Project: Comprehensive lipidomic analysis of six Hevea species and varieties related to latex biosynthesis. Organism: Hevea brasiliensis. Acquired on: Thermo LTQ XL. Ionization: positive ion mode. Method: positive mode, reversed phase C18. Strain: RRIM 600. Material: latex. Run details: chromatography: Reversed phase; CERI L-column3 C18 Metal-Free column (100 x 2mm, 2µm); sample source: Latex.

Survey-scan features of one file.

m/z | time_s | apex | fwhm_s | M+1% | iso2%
297.1 | 1158 | 2.4e3 | 25 | - | -
356.1 | 1162 | 3.3e3 | 17 | - | -
789.2 | 1162 | 2.3e3 | 21 | - | -
415.1 | 1163 | 3.7e3 | 22 | - | -
1146.6 | 1165 | 2.6e3 | 10 | - | -
762.3 | 1168 | 4.8e3 | 42 | - | -
415.1 | 1168 | 2.8e3 | 11 | - | -
213.2 | 1168 | 1.8e3 | 17 | - | -
383.3 | 1169 | 6.0e3 | 10 | - | -
595.2 | 1171 | 5.1e3 | 133 | - | -
614.5 | 1171 | 4.1e3 | 13 | - | -
1004.3 | 1171 | 3.4e3 | 8 | - | -
884.3 | 1171 | 3.9e3 | 21 | - | -
445.1 | 1171 | 3.0e3 | 13 | - | -
223.1 | 1176 | 4.6e3 | 18 | - | -
519.2 | 1180 | 4.9e3 | 69 | - | -
1303.3 | 1183 | 5.0e3 | 24 | - | -
219.2 | 1183 | 4.9e3 | 134 | - | -
790.4 | 1183 | 4.7e3 | 75 | - | -
639.2 | 1183 | 4.7e3 | 106 | - | -
597.3 | 1183 | 3.6e3 | 30 | - | -
1146.6 | 1187 | 5.3e3 | 19 | - | -
767.3 | 1187 | 4.2e3 | 299 | - | -
719.5 | 1187 | 4.1e3 | 39 | - | -
445.1 | 1203 | 3.5e3 | 21 | - | -
700.6 | 1211 | 2.1e3 | 47 | - | -
684.2 | 1214 | 3.0e3 | 19 | - | -
225.0 | 1214 | 2.5e3 | 68 | - | -
1146.6 | 1230 | 2.5e3 | 170 | - | -
223.1 | 1234 | 5.5e3 | 47 | - | -
668.6 | 1234 | 5.4e3 | 17 | - | -
221.1 | 1234 | 3.9e3 | 64 | - | -
401.1 | 1234 | 3.8e3 | 35 | - | -
717.6 | 1234 | 2.8e3 | 17 | - | -
597.3 | 1234 | 2.6e3 | 32 | - | -
537.5 | 1238 | 3.7e3 | 25 | - | -
742.6 | 1246 | 5.3e3 | 69 | - | -
719.5 | 1246 | 4.7e3 | 21 | - | -
684.6 | 1246 | 3.1e3 | 45 | - | -
223.1 | 1250 | 5.2e3 | 48 | - | -
714.6 | 1250 | 4.2e3 | 17 | - | -
927.2 | 1250 | 3.0e3 | 21 | - | -
1221.3 | 1254 | 4.8e3 | 29 | - | -
790.4 | 1263 | 4.3e3 | 44 | - | -
746.3 | 1263 | 2.8e3 | 45 | - | -
629.5 | 1267 | 4.8e3 | 15 | - | -
747.5 | 1267 | 4.3e3 | 24 | - | -
503.1 | 1271 | 5.5e3 | 120 | - | -
770.6 | 1271 | 4.6e3 | 24 | - | -
789.2 | 1271 | 4.6e3 | 149 | - | -
401.1 | 1271 | 3.9e3 | 52 | - | -
814.2 | 1271 | 3.5e3 | 61 | - | -
231.1 | 1271 | 2.0e3 | 44 | - | -
415.0 | 1275 | 5.8e3 | 206 | - | -
249.1 | 1275 | 3.4e3 | 32 | - | -
483.4 | 1282 | 4.4e3 | 24 | - | -
762.6 | 1282 | 3.9e3 | 24 | - | -
640.6 | 1286 | 5.5e3 | 21 | - | -
597.3 | 1290 | 2.7e3 | 41 | - | -
808.7 | 1294 | 5.5e3 | 21 | - | -
790.4 | 1299 | 5.1e3 | 81 | - | -
728.5 | 1299 | 4.7e3 | 33 | - | -
519.2 | 1307 | 5.9e3 | 137 | - | -
263.2 | 1307 | 5.5e3 | 33 | - | -
763.4 | 1307 | 3.1e3 | 66 | - | -
737.2 | 1311 | 4.4e3 | 202 | - | -
1005.3 | 1315 | 3.0e3 | 48 | - | -
219.2 | 1319 | 5.4e3 | 78 | - | -
814.2 | 1319 | 2.9e3 | 45 | - | -
297.1 | 1319 | 2.9e3 | 81 | - | -
683.6 | 1323 | 2.8e3 | 25 | - | -
872.7 | 1331 | 5.9e3 | 24 | - | -
876.6 | 1331 | 5.3e3 | 12 | - | -
836.3 | 1331 | 2.8e3 | 49 | - | -
579.4 | 1331 | 2.4e3 | 29 | - | -
762.3 | 1335 | 5.7e3 | 202 | - | -
249.1 | 1335 | 3.7e3 | 57 | - | -
770.6 | 1335 | 3.4e3 | 24 | - | -
790.4 | 1339 | 5.2e3 | 33 | - | -
798.7 | 1339 | 5.2e3 | 16 | - | -
829.2 | 1339 | 2.8e3 | 74 | - | -
665.4 | 1339 | 2.7e3 | 53 | - | -
1369.4 | 1339 | 2.5e3 | 24 | - | -
885.3 | 1339 | 2.2e3 | 49 | - | -
415.1 | 1344 | 4.9e3 | 103 | - | -
1080.3 | 1344 | 2.6e3 | 99 | - | -
621.2 | 1348 | 2.5e3 | 53 | - | -
789.6 | 1352 | 5.3e3 | 21 | - | -
579.5 | 1352 | 4.8e3 | 33 | - | -
793.2 | 1352 | 4.1e3 | 126 | - | -
503.1 | 1356 | 4.3e3 | 86 | - | -
503.2 | 1364 | 5.4e3 | 62 | - | -
331.2 | 1364 | 3.3e3 | 58 | - | -
487.3 | 1368 | 4.0e3 | 90 | - | -
597.3 | 1372 | 2.7e3 | 49 | - | -
870.7 | 1377 | 5.7e3 | 16 | - | -
209.1 | 1377 | 4.7e3 | 186 | - | -
427.1 | 1377 | 2.5e3 | 21 | - | -
596.2 | 1377 | 2.4e3 | 37 | - | -
813.2 | 1381 | 5.2e3 | 283 | - | -
